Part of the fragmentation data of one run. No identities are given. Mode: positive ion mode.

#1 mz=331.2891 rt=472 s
	313.2795:0.07
	257.2533:0.06
	150.0643:0.12
	149.0627:1.00
	123.1203:0.05
	109.1036:0.17
	106.0390:0.06
	105.0370:0.22
	97.1039:0.05
	96.0901:0.06
	95.0878:0.27
	93.0721:0.08
	85.1061:0.09
	83.0872:0.05
	81.0719:0.11

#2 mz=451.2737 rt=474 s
	451.2737:1.00
	449.3289:0.13
	448.3136:0.06
	433.3497:0.03
	425.3469:0.05
	395.2091:0.06
	383.3341:0.06
	383.3055:0.03
	301.2227:0.03
	247.2440:0.02
	233.1566:0.06
	231.1788:0.03
	229.1574:0.03
	215.1457:0.04
	205.1608:0.05
	191.1414:0.02
	191.1096:0.03
	187.1516:0.05
	163.1128:0.04
	149.1017:0.02
	149.0625:0.04
	147.1194:0.03
	133.0905:0.04
	121.1038:0.03
	97.0688:0.02
	95.0878:0.03
	89.0616:0.07
	69.0720:0.02

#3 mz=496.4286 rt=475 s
	494.3376:0.42
	493.3416:1.00
	375.2191:0.09
	322.3520:0.38
	283.1808:0.33
	195.1245:0.13
	184.0756:0.14
	177.1155:0.40
	154.0897:0.17
	142.0876:0.14
	135.1156:0.13
	134.0933:0.10
	133.0880:0.96
	89.0623:0.48
	85.1033:0.19

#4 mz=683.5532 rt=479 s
	681.4634:0.10
	354.2750:0.21
	353.2714:1.00
	350.7656:0.09
	350.2632:0.23
	231.1472:0.05

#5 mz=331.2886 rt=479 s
	329.2480:0.07
	313.2784:0.07
	257.2477:0.06
	239.2406:0.09
	187.1532:0.07
	183.1228:0.05
	150.0651:0.04
	149.0624:1.00
	135.1193:0.05
	133.1026:0.04
	131.0855:0.04
	121.1050:0.05
	119.0876:0.04
	109.1028:0.10
	107.0882:0.04
	105.0351:0.21
	95.0887:0.26
	91.0575:0.05
	85.1023:0.04
	81.0739:0.07

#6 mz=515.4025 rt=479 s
	515.3967:1.00
	513.3655:0.07
	513.3224:0.05
	405.2590:0.08
	387.2478:0.08
	351.2668:0.04
	350.7645:0.15
	350.2634:0.35
	335.2094:0.03
	331.2216:0.26
	313.2787:0.05
	313.2102:0.15
	240.1541:0.07
	239.2426:0.04
	231.1480:0.21
	223.0521:0.09
	167.0258:0.08
	149.0145:0.08
	131.0026:0.09
	121.0344:0.04
	112.0312:0.13

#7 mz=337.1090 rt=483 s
	337.1093:1.00
	335.3429:0.06
	335.1885:0.06
	292.2761:0.04
	135.1190:0.07
	121.1092:0.04
	109.1037:0.05
	107.0872:0.12
	105.0742:0.05
	93.0716:0.08

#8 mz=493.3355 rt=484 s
	493.3351:1.00
	491.3958:0.03
	491.3385:0.14
	490.3856:0.02
	490.3227:0.01
	463.2862:0.01
	450.3140:0.02
	449.3421:0.01
	449.3079:0.02
	439.1957:0.02
	322.3570:0.01
	228.1339:0.01
	211.0961:0.02
	184.0782:0.01
	173.1376:0.01
	133.0883:0.01
	121.1039:0.01
	113.0247:0.01
	103.0778:0.01

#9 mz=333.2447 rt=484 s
	333.2461:0.15
	247.0860:0.05
	150.0664:0.06
	149.0620:1.00
	105.0345:0.29

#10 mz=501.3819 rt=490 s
	501.3801:1.00
	499.3540:0.03
	498.3592:0.02
	311.2606:0.02

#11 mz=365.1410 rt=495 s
	365.1409:1.00
	337.2097:0.06
	243.1021:0.12
	159.1194:0.05
	157.1062:0.05

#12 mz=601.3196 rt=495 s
	601.3193:1.00
	599.4157:0.03
	546.2648:0.04
	545.2566:0.17
	528.2477:0.05
	527.2469:0.19
	502.2698:0.02
	501.2639:0.05
	500.2519:0.03
	499.2509:0.12
	472.1877:0.03
	471.1825:0.12
	443.1859:0.04
	427.1868:0.02
	316.1049:0.05
	315.1010:0.42
	309.2847:0.03
	260.0424:0.02
	259.0385:0.14
	241.0264:0.01
	215.0453:0.02
	213.0327:0.01
	179.0707:0.14
	177.0311:0.03

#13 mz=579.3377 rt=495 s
	577.4164:0.04
	577.3677:0.04
	576.4203:0.04
	449.1961:0.06
	393.1371:0.05
	375.1273:0.05
	319.0616:0.14
	309.2851:0.05
	293.1177:0.03
	291.0656:0.05
	281.0087:0.04
	275.0706:0.03
	264.0025:0.12
	262.9991:1.00
	244.9888:0.21
	237.0572:0.08
	236.0053:0.03
	235.0038:0.33
	219.0090:0.09
	216.9934:0.04
	199.0035:0.11
	180.9929:0.48
	162.9821:0.07
	152.9965:0.04

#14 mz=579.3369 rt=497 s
	577.4108:0.04
	449.1996:0.06
	393.1370:0.07
	375.1226:0.05
	319.0617:0.12
	293.1195:0.05
	291.0661:0.05
	281.0107:0.05
	275.0724:0.04
	264.0022:0.10
	262.9986:1.00
	244.9874:0.18
	237.0549:0.09
	235.0028:0.33
	219.0086:0.08
	216.9922:0.06
	199.0027:0.10
	180.9923:0.47
	162.9818:0.07
	152.9970:0.07

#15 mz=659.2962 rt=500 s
	659.2980:1.00
	657.4634:0.11
	656.4393:0.02
	639.3205:0.03
	583.2573:0.03
	582.2510:0.02
	425.3460:0.01
	348.2618:0.02
	347.2615:0.04
	345.2125:0.01
	338.1107:0.03
	337.1082:0.15
	317.1809:0.01
	147.1157:0.01

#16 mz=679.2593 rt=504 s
	677.4617:0.12
	676.4702:0.07
	675.4700:0.05
	367.1401:0.05
	366.1436:0.19
	365.1404:1.00
	338.1105:0.14
	337.1087:0.41

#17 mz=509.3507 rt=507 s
	509.3511:1.00
	507.4493:0.03
	507.3697:0.18
	507.3315:0.24
	506.3614:0.07
	493.3338:0.04
	465.3410:0.04
	313.2747:0.04
	257.2459:0.09
	239.2452:0.03
	197.0793:0.09
	161.1373:0.04
	159.1199:0.04
	109.1037:0.03

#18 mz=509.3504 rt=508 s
	509.3497:1.00
	507.3350:0.18
	506.3585:0.07
	491.3358:0.03
	465.3455:0.03
	449.3584:0.03
	313.2734:0.03
	149.0645:0.03

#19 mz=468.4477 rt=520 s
	468.4441:0.74
	466.3431:0.13
	465.3375:0.27
	369.3590:0.27
	368.3562:1.00
	329.3247:0.05
	328.3294:0.19
	312.3050:0.10
	311.2987:0.60
	137.1379:0.04
	121.1069:0.05
	111.1174:0.06
	102.0925:0.14
	95.0888:0.04

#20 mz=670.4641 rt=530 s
	670.4641:1.00
	668.5275:0.03
	668.4584:0.03
	668.4264:0.01
	667.9225:0.01
	667.5143:0.07
	667.4485:0.04
	563.3837:0.02
	526.5148:0.01
	505.3437:0.01
	447.2981:0.03
	390.2536:0.01
	389.2557:0.02
	233.1791:0.02
	215.1524:0.02
	175.1306:0.02
	157.1061:0.02
	117.0911:0.04

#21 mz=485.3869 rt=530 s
	485.3857:1.00
	483.4408:0.02
	483.3659:0.03

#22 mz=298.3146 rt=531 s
	298.3138:1.00
	116.1100:0.05
	102.0942:0.08
	88.0771:0.06

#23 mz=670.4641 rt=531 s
	670.4635:1.00
	668.5258:0.02
	668.4607:0.02
	668.4285:0.01
	668.3752:0.01
	667.5137:0.05
	667.4207:0.01
	621.4271:0.03
	563.3705:0.01
	505.3411:0.02
	447.2966:0.03
	407.2060:0.02
	389.2515:0.02
	331.2127:0.01
	313.2026:0.01
	233.1798:0.02
	229.1508:0.01
	175.1363:0.02
	157.1115:0.01
	117.0945:0.04
	99.0843:0.01

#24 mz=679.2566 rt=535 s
	677.4374:0.12
	676.4520:0.03
	367.1467:0.04
	366.1439:0.19
	365.1392:1.00
	338.1083:0.06
	337.1072:0.54
	211.0986:0.04

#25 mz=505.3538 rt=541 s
	505.3529:1.00
	503.4142:0.09
	503.3744:0.16
	503.3393:0.10
	473.3985:0.04
	249.1091:0.04
	199.1329:0.05

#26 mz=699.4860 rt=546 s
	699.4839:1.00
	697.5445:0.03
	697.4836:0.06
	696.4780:0.04
	679.4794:0.02
	679.4494:0.02
	621.4243:0.02
	563.3867:0.03
	509.3885:0.05
	505.3361:0.04
	447.2996:0.03
	390.2546:0.02
	389.2515:0.03
	349.1920:0.02
	331.2086:0.02
	233.1795:0.01
	227.1321:0.03
	189.1162:0.02
	184.0740:0.09
	177.1186:0.02
	175.1306:0.02
	157.1060:0.02
	155.1077:0.01
	125.0968:0.02
	117.0908:0.03
	87.0460:0.02

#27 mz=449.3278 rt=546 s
	449.3266:0.60
	447.3277:1.00
	447.2403:0.06
	434.3651:0.07

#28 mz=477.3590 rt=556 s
	477.3575:1.00
	474.3545:0.01
	459.3978:0.01

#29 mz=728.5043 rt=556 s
	728.5037:1.00
	726.5637:0.01
	726.4727:0.01
	725.8339:0.01
	725.5274:0.03
	725.4612:0.01
	679.4643:0.02
	621.4200:0.03
	619.4048:0.01
	564.3851:0.01
	563.3784:0.04
	506.3400:0.01
	505.3387:0.04
	447.2967:0.04
	390.2570:0.01
	389.2529:0.03
	371.2414:0.01
	338.1122:0.04
	337.1081:0.21
	331.2114:0.02
	313.1977:0.02
	233.1769:0.01
	186.1260:0.03
	184.0745:0.06
	175.1341:0.03
	157.1051:0.02
	117.0926:0.03
	115.0762:0.01

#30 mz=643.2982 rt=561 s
	643.2986:1.00
	641.4496:0.13
	640.4320:0.07
	411.3667:0.11
	337.1088:0.07
	313.2795:0.09
	293.2090:0.06
	149.0953:0.06
	143.1104:0.05
	125.0969:0.06
	95.0890:0.10

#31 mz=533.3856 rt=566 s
	533.3844:1.00
	531.3876:0.07
	426.8016:0.01
	381.8074:0.01
	336.8033:0.01
	251.1223:0.01
	249.1130:0.03
	93.0707:0.01

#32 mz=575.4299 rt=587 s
	575.4286:1.00
	573.4177:0.15
	572.4362:0.04
	412.3614:0.03
	385.3443:0.04
	384.3344:0.07
	375.2596:0.03
	319.2253:0.09
	319.1913:0.13
	318.1775:0.10
	317.1731:0.28
	295.2298:0.04
	291.1953:0.03
	280.2354:0.02
	277.2215:0.05
	135.1203:0.02
	107.0854:0.02
	95.0881:0.03

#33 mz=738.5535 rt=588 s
	738.5536:1.00
	736.5186:0.04
	736.4316:0.01
	735.5026:0.05
	184.0749:0.13
	184.0398:0.01

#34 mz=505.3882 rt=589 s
	505.3894:1.00
	503.3791:0.04
	503.3451:0.03
	324.3295:0.03
	262.2533:0.11
	195.1149:0.04

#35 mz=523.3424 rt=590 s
	523.3440:1.00
	521.4062:0.08
	520.4083:0.12
	520.3315:0.05
	504.4370:0.06
	235.1318:0.06

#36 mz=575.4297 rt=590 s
	575.4272:1.00
	573.4130:0.18
	572.4415:0.03
	572.0370:0.03
	412.3783:0.04
	411.3692:0.02
	384.3307:0.03
	375.2553:0.03
	365.1368:0.03
	337.1074:0.05
	320.2216:0.03
	319.2282:0.15
	319.1865:0.04
	293.2129:0.03
	293.1818:0.04
	291.1968:0.05
	285.2475:0.04
	279.2335:0.03
	263.1664:0.03
	149.1327:0.03
	121.1044:0.04

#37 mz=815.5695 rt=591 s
	815.5671:1.00
	813.5912:0.01
	796.5513:0.01
	795.5505:0.03
	738.5115:0.02
	737.5020:0.04
	680.4616:0.02
	679.4671:0.06
	652.5915:0.02
	622.4213:0.02
	621.4191:0.04
	564.3824:0.02
	563.3792:0.04
	561.3595:0.02
	505.3397:0.04
	448.2980:0.02
	447.2966:0.05
	389.2502:0.04
	371.2447:0.02
	313.2036:0.02
	273.1679:0.01
	233.1779:0.02
	215.1454:0.03
	186.1248:0.04
	175.1339:0.04
	157.1067:0.03
	117.0914:0.06
	115.0774:0.01

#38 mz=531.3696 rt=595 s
	531.3718:1.00
	529.3943:0.04
	529.3418:0.02
	375.2861:0.04
	247.1332:0.02

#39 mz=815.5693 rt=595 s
	815.5674:1.00
	813.5886:0.02
	796.5378:0.02
	795.5364:0.03
	737.5066:0.03
	680.4702:0.02
	679.4633:0.03
	652.5980:0.01
	621.4194:0.05
	603.4097:0.01
	563.3770:0.05
	561.3602:0.02
	506.3402:0.02
	505.3342:0.04
	503.3262:0.02
	447.2970:0.08
	389.2535:0.06
	371.2384:0.02
	331.2104:0.02
	313.1976:0.02
	233.1785:0.03
	215.1503:0.02
	186.1268:0.03
	175.1343:0.05
	157.1053:0.03
	117.0924:0.05
	87.0468:0.02
	81.0319:0.02

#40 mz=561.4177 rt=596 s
	561.4162:1.00
	559.4771:0.04
	559.4056:0.06
	558.4276:0.02
	275.1277:0.02
	249.1130:0.02

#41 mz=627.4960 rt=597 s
	625.4454:0.04
	625.0421:0.17
	624.0366:1.00
	623.0313:0.04
	560.0251:0.05
	542.0143:0.07
	479.9933:0.03
	478.0040:0.08
	423.3599:0.04
	411.3619:0.10
	395.9756:0.03
	385.2763:0.05
	367.2629:0.05
	313.2772:0.07
	298.2372:0.03
	294.2189:0.03
	293.2106:0.05
	280.2617:0.03
	280.2298:0.08
	266.2512:0.03
	252.2339:0.09
	237.2234:0.05
	223.2061:0.21
	173.1562:0.03
	145.0620:0.13
	106.0509:0.04

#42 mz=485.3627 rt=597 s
	485.3613:1.00
	468.4446:0.07
	466.4656:0.14
	256.2630:0.12
	238.2551:0.06
	228.2346:0.04
	202.0935:0.07
	201.0892:0.87

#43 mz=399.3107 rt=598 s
	399.3105:1.00
	379.3148:0.05
	265.2723:0.05
	264.2674:0.11
	236.9921:0.06
	147.1183:0.05
	116.9741:0.05
	97.0303:0.08

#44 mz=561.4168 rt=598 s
	561.4156:1.00
	559.4022:0.11
	558.4175:0.02
	321.2801:0.02
	310.3053:0.03
	282.2804:0.02
	279.1613:0.02
	277.1453:0.04
	275.1273:0.10
	193.1217:0.02

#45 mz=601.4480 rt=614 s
	601.4487:0.49
	599.4650:0.17
	412.3690:0.06
	411.3648:0.17
	320.2330:0.03
	319.2266:0.16
	319.1907:0.11
	318.1771:0.23
	317.1746:1.00
	315.1578:0.09

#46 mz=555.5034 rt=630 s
	519.4943:0.03
	518.4934:0.07
	300.2889:0.04
	299.2592:0.07
	283.2913:0.05
	282.2803:0.22
	281.2491:0.04
	279.2348:0.03
	265.2728:0.12
	264.2700:1.00
	264.2214:0.04
	263.2384:0.04
	253.2565:0.05
	252.2698:0.16
	245.2272:0.05
	183.1350:0.03
	161.1345:0.04
	147.1157:0.04
	141.1279:0.05
	135.1189:0.04
	133.1009:0.03
	123.1162:0.03
	111.1180:0.04
	109.1019:0.07
	107.0861:0.04

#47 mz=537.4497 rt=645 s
	537.4503:0.46
	520.5115:0.03
	489.8106:0.04
	426.7994:0.06
	415.8127:0.03
	381.7986:0.09
	336.8029:0.08
	318.7929:0.04
	282.2803:0.22
	265.2723:0.13
	264.2697:1.00
	252.2672:0.09

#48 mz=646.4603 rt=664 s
	644.4572:0.49
	621.4134:0.68
	563.3828:0.56
	539.2794:0.41
	447.2896:0.64
	409.2708:0.50
	390.2517:0.40
	389.2551:0.91
	380.7519:0.65
	342.2064:0.39
	337.2761:0.83
	337.1073:0.89
	233.1140:0.48
	204.0962:0.40
	185.0094:0.45
	174.0726:0.49
	117.0918:1.00
	115.9663:0.62

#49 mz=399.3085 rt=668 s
	399.3114:1.00
	397.4237:0.10
	396.4207:0.14
	204.9724:0.06
	204.0318:0.04
	203.0233:0.05
	133.9753:0.04
	115.9633:0.07

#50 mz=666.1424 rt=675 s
	663.4639:0.63
	621.4125:0.54
	563.3777:0.54
	554.3739:0.38
	525.3519:0.33
	505.3296:0.70
	496.8336:0.56
	496.3307:0.49
	487.3333:0.34
	467.8122:0.44
	467.3127:0.35
	447.2924:0.76
	438.7916:0.33
	438.2914:0.53
	409.2682:0.62
	389.2515:0.88
	380.7468:0.29
	380.2465:0.54
	351.2285:0.30
	249.0696:0.28
	186.1256:0.39
	157.1064:0.30
	117.9586:0.48
	117.0914:1.00
	81.0343:0.44

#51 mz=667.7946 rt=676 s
	667.7926:1.00
	621.4078:0.03
	583.3842:0.03
	563.3754:0.03
	554.3780:0.03
	525.3580:0.05
	505.3369:0.05
	503.3188:0.02
	496.3316:0.06
	467.8011:0.02
	467.3144:0.07
	448.2961:0.04
	447.2941:0.05
	438.7931:0.04
	438.2929:0.06
	409.7714:0.03
	409.2715:0.04
	400.2571:0.03
	389.2542:0.08
	380.2522:0.05
	371.2374:0.04
	331.2056:0.03
	313.1973:0.05
	232.1133:0.06
	203.0980:0.03
	186.1273:0.04
	175.1355:0.03
	117.0916:0.05

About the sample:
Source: Homo sapiens
MS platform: maXis
Preparation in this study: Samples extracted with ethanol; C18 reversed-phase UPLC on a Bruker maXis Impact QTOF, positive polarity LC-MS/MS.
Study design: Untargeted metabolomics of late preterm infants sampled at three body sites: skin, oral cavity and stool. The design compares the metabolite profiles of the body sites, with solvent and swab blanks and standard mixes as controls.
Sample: material: feces; method: C18 RP-UPLC maXis Impact positive mode; clinical group: healthy late preterm infant
Tags: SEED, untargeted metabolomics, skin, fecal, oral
